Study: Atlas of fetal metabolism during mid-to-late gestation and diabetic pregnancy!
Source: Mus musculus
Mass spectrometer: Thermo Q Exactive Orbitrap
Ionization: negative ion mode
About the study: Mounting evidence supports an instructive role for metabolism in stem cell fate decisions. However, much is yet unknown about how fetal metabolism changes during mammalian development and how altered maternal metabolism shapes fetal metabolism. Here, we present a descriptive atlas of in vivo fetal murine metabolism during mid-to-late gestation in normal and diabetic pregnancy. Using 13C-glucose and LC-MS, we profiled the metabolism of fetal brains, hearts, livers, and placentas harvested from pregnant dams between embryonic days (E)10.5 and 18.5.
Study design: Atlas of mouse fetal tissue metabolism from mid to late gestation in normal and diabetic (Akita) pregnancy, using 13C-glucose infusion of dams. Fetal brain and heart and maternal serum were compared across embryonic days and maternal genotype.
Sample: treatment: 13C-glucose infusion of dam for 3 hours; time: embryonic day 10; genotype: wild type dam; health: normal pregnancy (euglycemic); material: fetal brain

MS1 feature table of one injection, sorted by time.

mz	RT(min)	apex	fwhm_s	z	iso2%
185.1173	7.98	1.9e4	41	-	-
134.0349	8.03	2.3e5	9	-	-
200.0682	8.03	2.2e5	22	-	-
228.0633	8.03	1.9e5	19	-	-
365.1236	8.03	1.8e5	19	-	-
659.2296	8.03	1.8e5	19	1	67
104.0613	8.03	1.4e5	22	-	-
315.0800	8.03	1.3e5	31	-	-
476.1636	8.03	1.2e5	19	1	-
695.2426	8.03	1.2e5	19	1	37
548.1895	8.03	1.1e5	19	-	-
258.0379	8.03	1.0e5	15	-	-
98.9724	8.03	1.0e5	19	-	-
294.0505	8.03	1.0e5	16	-	-
842.2957	8.03	8.3e4	19	1	67
294.1015	8.03	8.2e4	19	-	-
478.1702	8.03	7.9e4	19	-	-
226.0476	8.03	7.1e4	22	-	-
245.0556	8.03	6.7e4	22	-	-
162.9566	8.03	5.9e4	810	-	-
512.1764	8.03	5.9e4	15	-	-
317.0868	8.03	5.8e4	28	-	-
242.0791	8.03	5.6e4	16	-	-
170.0331	8.03	5.2e4	34	-	-
218.0344	8.03	5.0e4	19	-	-
247.0926	8.03	4.9e4	31	-	-
292.0668	8.03	4.9e4	25	-	-
479.1737	8.03	4.2e4	19	-	-
349.1193	8.03	3.9e4	31	-	-
154.0260	8.03	3.9e4	19	-	-
105.0646	8.03	3.8e4	15	-	-
441.1029	8.03	3.7e4	19	-	-
266.0405	8.03	3.5e4	34	-	-
681.2111	8.03	3.4e4	19	-	-
878.3064	8.03	2.9e4	13	-	-
423.0289	8.03	2.8e4	22	-	-
281.2478	8.03	2.6e4	88	-	-
499.1495	8.03	2.5e4	16	-	-
158.1256	8.03	2.3e4	208	-	-
209.0686	8.03	1.9e4	19	-	-
166.0650	8.03	1.9e4	63	-	-
185.1536	8.03	1.9e4	50	-	-
110.0233	8.03	1.8e4	28	-	-
166.0281	8.08	1.7e5	22	-	-
146.0237	8.08	1.6e5	16	-	-
244.0687	8.08	9.3e4	22	-	-
96.9783	8.08	8.3e4	16	-	-
146.0593	8.08	7.5e4	15	-	-
96.9648	8.08	7.1e4	22	-	-
397.1286	8.08	6.4e4	22	-	-
180.9509	8.08	6.2e4	37	-	-
283.0972	8.08	5.5e4	22	-	-
96.9709	8.08	4.8e4	22	-	-
167.0337	8.08	4.2e4	19	-	-
534.1586	8.08	3.8e4	25	-	-
296.0816	8.08	3.6e4	16	-	-
100.0390	8.08	2.9e4	57	-	-
152.0341	8.08	2.6e4	183	-	-
96.9628	8.08	2.6e4	19	-	-
184.0004	8.08	2.5e4	22	-	-
174.0474	8.13	2.0e5	16	-	-
146.0516	8.13	1.9e5	19	-	-
174.0631	8.13	1.6e5	16	-	-
174.0871	8.13	1.5e5	22	-	-
174.0461	8.13	1.3e5	19	-	-
175.0366	8.13	1.0e5	19	-	-
177.0394	8.13	9.9e4	28	-	-
156.0288	8.13	9.4e4	22	-	-
146.0533	8.13	8.1e4	22	-	-
182.9714	8.13	7.8e4	111	-	-
174.0496	8.13	7.7e4	13	-	-
283.1043	8.13	7.3e4	19	-	-
213.0159	8.13	6.2e4	22	-	-
673.2447	8.13	6.1e4	13	-	-
174.0553	8.13	5.5e4	19	-	-
174.0241	8.13	4.9e4	16	-	-
490.1792	8.13	4.5e4	13	-	-
382.0992	8.13	3.8e4	16	-	-
343.0902	8.13	3.6e4	19	-	-
352.0964	8.13	2.3e4	22	-	-
144.0112	8.13	2.1e4	22	-	-
114.0182	8.19	2.7e5	19	1	-
131.9882	8.19	1.4e5	16	-	-
142.0496	8.19	1.3e5	28	-	-
178.0533	8.19	1.2e5	19	-	-
334.1247	8.19	1.1e5	19	-	-
132.0231	8.19	8.9e4	9	-	-
132.0330	8.19	6.7e4	12	-	-
526.1923	8.19	5.0e4	13	-	-
131.0812	8.19	4.5e4	19	-	-
357.1059	8.19	3.7e4	16	-	-
94.9905	8.19	3.0e4	108	-	-
132.0214	8.19	2.5e4	12	-	-
174.1015	8.24	2.2e5	19	-	-
315.0952	8.24	1.7e5	19	1	19
247.0387	8.24	1.1e5	22	-	-
301.0647	8.24	7.6e4	12	-	-
116.0056	8.24	5.1e4	19	-	-
160.1134	8.24	4.6e4	16	-	-
209.0082	8.24	4.3e4	47	-	-
329.0960	8.24	4.0e4	12	-	-
321.0865	8.24	2.7e4	13	-	-
131.0336	8.29	2.3e5	22	1	-
300.0482	8.29	2.2e5	25	1	7
132.0239	8.29	1.1e5	16	-	-
182.0421	8.29	9.2e4	19	-	-
287.0492	8.29	6.3e4	13	-	-
337.0774	8.29	5.0e4	13	-	-
144.9741	8.29	4.8e4	88	-	-
365.1089	8.29	4.3e4	16	-	-
374.0850	8.29	3.8e4	13	-	-
191.0078	8.29	3.5e4	28	-	-
306.0500	8.29	3.2e4	28	-	-
89.0422	8.29	3.2e4	25	-	-
236.0767	8.29	3.1e4	19	-	-
558.0627	8.34	1.1e5	22	-	-
304.0436	8.34	7.8e4	13	-	-
154.0109	8.34	7.6e4	16	-	-
243.0978	8.34	5.4e4	19	-	-
354.0715	8.34	4.8e4	13	-	-
392.0952	8.34	4.2e4	13	-	-
218.0297	8.34	2.7e4	53	-	-
328.0576	8.34	2.0e4	13	-	-
137.0261	8.34	1.3e4	19	-	-
487.0985	8.40	1.7e5	19	1	-
162.0395	8.40	1.0e5	19	-	-
364.9840	8.40	1.0e5	32	-	-
366.0666	8.40	9.4e4	16	-	-
384.0774	8.40	4.9e4	16	-	-
208.0454	8.40	4.4e4	22	-	-
152.9792	8.40	4.0e4	16	-	-
304.0603	8.40	3.6e4	25	-	-
207.0502	8.40	3.3e4	28	-	-
248.9830	8.40	3.1e4	13	-	-
182.9740	8.40	2.8e4	38	-	-
144.0288	8.40	2.7e4	22	-	-
198.9532	8.40	2.6e4	29	-	-
129.0128	8.40	2.6e4	29	-	-
80.9733	8.40	2.3e4	13	-	-
122.9662	8.40	2.2e4	32	-	-
182.9496	8.40	1.8e4	16	-	-
165.0392	8.45	2.5e5	38	-	-
429.0569	8.45	2.4e5	19	-	-
390.9805	8.45	1.3e5	29	1	-
260.0228	8.45	1.1e5	22	-	-
382.9947	8.45	9.4e4	32	-	-
337.0406	8.45	8.3e4	19	-	-
280.1031	8.45	8.3e4	22	-	-
182.9548	8.45	8.1e4	69	-	-
203.0661	8.45	7.9e4	19	-	-
355.0511	8.45	7.1e4	22	-	-
372.9699	8.45	6.7e4	29	-	-
83.0124	8.45	5.9e4	38	-	-
149.0327	8.45	4.3e4	28	-	-
415.0755	8.45	3.5e4	16	-	-
391.0315	8.45	3.2e4	13	-	-
224.0224	8.45	3.1e4	13	-	-
209.0190	8.45	3.0e4	19	-	-
213.0007	8.45	2.5e4	16	-	-
389.9841	8.45	2.5e4	22	-	-
217.0147	8.45	2.4e4	22	-	-
312.0071	8.45	2.1e4	28	-	-
371.9737	8.45	2.0e4	19	-	-
185.0557	8.45	1.9e4	53	-	-
442.9609	8.45	1.5e4	22	-	-
85.0281	8.50	1.9e5	38	-	-
393.0938	8.50	1.3e5	19	-	-
99.0073	8.50	1.3e5	41	-	-
427.0523	8.50	1.1e5	16	-	-
409.0421	8.50	1.0e5	16	-	-
313.0034	8.50	8.4e4	29	-	-
191.0477	8.50	7.5e4	32	-	-
366.0423	8.50	6.4e4	16	-	-
294.9927	8.50	6.1e4	29	-	-
191.0114	8.50	4.7e4	25	-	-
190.9506	8.50	4.2e4	38	-	-
190.9879	8.50	3.7e4	29	-	-
424.0366	8.50	3.5e4	16	-	-
182.9292	8.50	3.3e4	163	-	-
147.0237	8.50	3.3e4	13	-	-
442.0470	8.50	3.2e4	13	-	-
517.1110	8.50	3.0e4	19	-	-
134.9597	8.50	2.8e4	97	-	-
387.0783	8.50	2.4e4	16	-	-
190.9823	8.50	2.2e4	25	-	-
147.0044	8.50	1.7e4	22	-	-
182.9987	8.50	1.7e4	47	-	-
129.9989	8.50	1.4e4	38	-	-
269.2117	8.50	1.2e4	25	-	-
122.0233	8.55	2.5e5	22	-	-
120.9794	8.55	2.4e5	16	-	-
443.0453	8.55	2.1e5	16	-	-
130.0608	8.55	1.5e5	16	-	-
183.0279	8.55	1.1e5	38	-	-
654.0816	8.55	9.9e4	16	-	-
190.9910	8.55	8.0e4	19	-	-
191.0880	8.55	7.0e4	35	-	-
421.1155	8.55	7.0e4	22	-	-
604.1289	8.55	6.7e4	16	-	-
147.0755	8.55	5.9e4	38	-	-
289.9943	8.55	5.4e4	16	-	-
326.0377	8.55	4.3e4	19	-	-
129.0015	8.55	3.8e4	32	-	-
247.9839	8.55	3.6e4	19	-	-
209.1088	8.55	3.6e4	22	-	-
305.0409	8.55	3.5e4	13	-	-
208.9961	8.55	3.4e4	19	-	-
94.9916	8.55	3.3e4	41	-	-
181.0438	8.55	3.2e4	16	-	-
515.0541	8.55	3.2e4	13	-	-
129.0568	8.55	3.1e4	25	-	-
313.0431	8.55	2.9e4	13	-	-
534.0635	8.55	2.6e4	13	-	-
247.9746	8.55	2.4e4	16	-	-
94.9690	8.55	2.4e4	38	-	-
328.0445	8.55	2.4e4	13	-	-
88.9866	8.55	1.9e4	66	-	-
367.0508	8.55	1.9e4	13	-	-
316.0335	8.61	2.7e5	22	1	-
379.0274	8.61	2.3e5	13	-	-
178.0337	8.61	2.0e5	19	1	-
817.1087	8.61	1.5e5	16	1	22
258.0378	8.61	1.3e5	19	-	-
211.0247	8.61	1.3e5	16	-	-
364.0270	8.61	1.1e5	16	-	-
613.1381	8.61	1.1e5	19	1	-
209.9457	8.61	1.0e5	13	-	-
637.0566	8.61	9.3e4	19	-	-
182.9876	8.61	9.2e4	44	-	-
288.0051	8.61	8.1e4	22	-	-
628.0556	8.61	7.2e4	22	1	-
839.0905	8.61	6.0e4	16	-	-
231.9974	8.61	5.8e4	22	-	-
147.0087	8.61	5.6e4	32	-	-
346.0546	8.61	5.1e4	32	-	-
499.0405	8.61	4.7e4	16	-	-
265.9856	8.61	4.5e4	19	-	-
305.5430	8.61	4.3e4	19	-	-
229.0823	8.61	4.1e4	25	-	-
304.5396	8.61	3.7e4	16	-	-
466.0002	8.61	3.7e4	19	-	-
272.0026	8.61	3.4e4	19	-	-
184.9327	8.61	3.3e4	97	-	-
385.0624	8.61	2.9e4	19	-	-
248.0406	8.61	2.8e4	29	-	-
208.9483	8.61	2.6e4	19	-	-
465.0273	8.61	2.5e4	16	-	-
91.0297	8.61	2.5e4	166	-	-
182.9453	8.61	2.5e4	73	-	-
454.5705	8.61	2.1e4	13	-	-
103.0135	8.61	1.8e4	41	-	-
113.0594	8.61	1.7e4	44	-	-
114.9566	8.61	1.7e4	41	-	-
226.9532	8.61	1.4e4	22	-	-
168.9895	8.66	2.2e5	19	1	-
273.0376	8.66	1.6e5	19	-	-
243.0268	8.66	1.5e5	19	-	-
149.0353	8.66	1.4e5	22	-	-
210.0595	8.66	8.5e4	19	-	-
73.0281	8.66	8.5e4	32	-	-
171.9995	8.66	8.2e4	19	-	-
172.9567	8.66	8.1e4	38	-	-
429.0315	8.66	7.6e4	25	1	-
171.0400	8.66	6.5e4	22	-	-
253.0494	8.66	6.1e4	25	-	-
400.0548	8.66	5.2e4	19	-	-
431.0376	8.66	4.9e4	19	-	-
189.0505	8.66	4.0e4	19	-	-
105.9345	8.66	3.9e4	316	-	-
275.0444	8.66	2.8e4	13	-	-
202.0711	8.66	2.6e4	32	-	-
178.9022	8.66	1.8e4	44	-	-
339.0560	8.66	1.6e4	16	-	-
125.0231	8.66	1.4e4	25	-	-
115.0490	8.71	1.6e5	22	-	-
193.0269	8.71	1.2e5	22	-	-
562.0819	8.71	1.2e5	13	-	-
113.0230	8.71	5.6e4	50	-	-
260.9927	8.71	3.6e4	16	-	-
192.0128	8.71	2.2e4	22	-	-
270.0727	8.71	2.2e4	19	-	-
112.0502	8.77	1.9e5	81	-	-
398.1294	8.77	1.3e5	22	-	-
233.0771	8.77	1.2e5	16	-	-
182.9903	8.77	1.0e5	65	-	-
295.0806	8.77	8.3e4	13	-	-
140.0040	8.77	7.7e4	13	-	-
139.9660	8.77	7.3e4	10	-	-
163.0235	8.77	6.8e4	61	-	-
323.0771	8.77	4.8e4	13	-	-
157.0130	8.77	2.8e4	54	-	-
195.0286	8.77	2.8e4	25	-	-
110.0234	8.77	1.6e4	16	-	-
103.0297	8.82	2.2e5	16	-	-
161.9925	8.82	1.9e5	16	-	-
219.9771	8.82	1.1e5	25	-	-
260.0882	8.82	9.9e4	16	-	-
145.0319	8.82	9.9e4	16	-	-
351.0988	8.82	9.7e4	13	-	-
239.0335	8.82	9.0e4	16	-	-
182.9342	8.82	7.9e4	60	-	-
144.9925	8.82	7.0e4	16	-	-
172.0238	8.82	5.8e4	29	-	-
144.9659	8.82	4.1e4	19	-	-
116.9582	8.82	3.5e4	113	-	-
160.0236	8.82	3.5e4	38	-	-
144.9955	8.82	3.2e4	13	-	-
182.9757	8.82	2.9e4	32	-	-
161.0078	8.82	2.4e4	41	-	-
448.1118	8.82	2.1e4	16	-	-
193.0342	8.87	2.3e5	19	-	-
139.9675	8.87	1.2e5	16	-	-
266.0875	8.87	5.9e4	22	-	-
219.0612	8.87	5.5e4	13	-	-
252.0385	8.87	5.4e4	26	-	-
141.0076	8.87	5.3e4	13	-	-
274.1404	8.87	4.9e4	26	-	-
139.9873	8.87	3.9e4	13	-	-
139.9989	8.87	3.1e4	16	-	-
156.1016	8.87	1.6e4	68	-	-
242.9904	8.92	2.7e5	13	-	-
140.0551	8.92	1.3e5	19	-	-
555.8632	8.92	7.7e4	19	-	-
326.9877	8.92	5.4e4	16	-	-
182.0197	8.92	4.2e4	13	-	-
523.9975	8.92	3.6e4	19	-	-
239.9924	8.92	3.3e4	13	-	-
172.0966	8.92	2.1e4	54	-	-
185.1536	8.92	1.8e4	26	-	-
140.0206	8.92	1.8e4	16	-	-
96.9546	8.98	2.2e5	30	-	-
727.8717	8.98	2.1e5	13	-	-
825.8479	8.98	1.1e5	16	-	-
183.0297	8.98	1.1e5	42	-	-
182.0084	8.98	9.9e4	32	-	-
229.0110	8.98	9.5e4	22	-	-
105.0543	8.98	3.6e4	556	-	-
224.0820	8.98	3.3e4	78	-	-
205.1589	8.98	1.9e4	51	-	-
96.9616	9.03	2.2e5	19	-	-
96.9632	9.03	2.1e5	22	-	-
118.9502	9.03	1.9e5	94	-	-
194.9832	9.03	1.9e5	16	-	-
333.0584	9.03	1.8e5	22	-	-
176.9967	9.03	1.7e5	19	-	-
308.0568	9.03	1.6e5	87	-	-
292.7863	9.03	1.5e5	20	-	-
135.9437	9.03	1.3e5	40	-	-
194.9626	9.03	1.2e5	19	-	-
78.9761	9.03	1.1e5	19	-	-
322.0438	9.03	1.1e5	16	-	-
292.8641	9.03	1.1e5	30	-	-
194.9955	9.03	1.1e5	22	-	-
176.9283	9.03	8.9e4	13	-	-
182.9551	9.03	8.5e4	104	-	-
136.9482	9.03	8.5e4	36	-	-
292.9449	9.03	8.2e4	23	-	-
73.2307	9.03	8.1e4	19	-	-
176.9074	9.03	8.1e4	27	-	-
923.8244	9.03	7.3e4	13	-	-
804.3269	9.03	6.0e4	10	-	-
280.0349	9.03	5.3e4	22	-	-
176.9248	9.03	5.0e4	19	-	-
79.9649	9.03	4.9e4	16	-	-
167.0008	9.03	4.9e4	16	-	-
889.2958	9.03	4.7e4	20	-	-
292.9547	9.03	4.3e4	19	-	-
489.9922	9.03	3.5e4	13	-	-
78.9673	9.03	3.1e4	16	-	-
86.0233	9.03	1.9e4	82	-	-
390.8103	9.03	1.7e4	20	-	-
684.8292	9.08	2.5e5	20	-	-
140.9159	9.08	1.8e5	23	-	-
277.0325	9.08	1.7e5	19	-	-
496.8617	9.08	1.6e5	30	-	-
97.9723	9.08	1.6e5	19	-	-
791.3194	9.08	1.0e5	16	-	-
840.3080	9.08	9.1e4	16	-	-
78.9653	9.08	9.0e4	26	-	-
238.8935	9.08	7.9e4	16	-	-
611.7980	9.08	7.9e4	30	-	-
880.7829	9.08	7.7e4	20	-	-
490.8800	9.08	7.7e4	20	-	-
220.8830	9.08	7.3e4	20	-	-
78.9502	9.08	6.0e4	16	-	-
216.9149	9.08	5.1e4	19	-	-
78.9547	9.08	4.9e4	19	-	-
180.9510	9.08	4.8e4	101	-	-
232.8927	9.08	4.6e4	19	-	-
93.0332	9.08	4.1e4	563	-	-
978.7579	9.08	4.1e4	13	-	-
397.8886	9.08	3.7e4	20	-	-
398.8259	9.08	3.3e4	20	-	-
390.6987	9.08	2.8e4	23	-	-
316.8677	9.08	2.5e4	17	-	-
140.9751	9.08	2.4e4	16	-	-
139.0057	9.08	2.3e4	96	-	-
249.1489	9.08	2.3e4	192	-	-
782.8061	9.14	1.4e5	20	-	-
292.8716	9.14	1.3e5	16	-	-
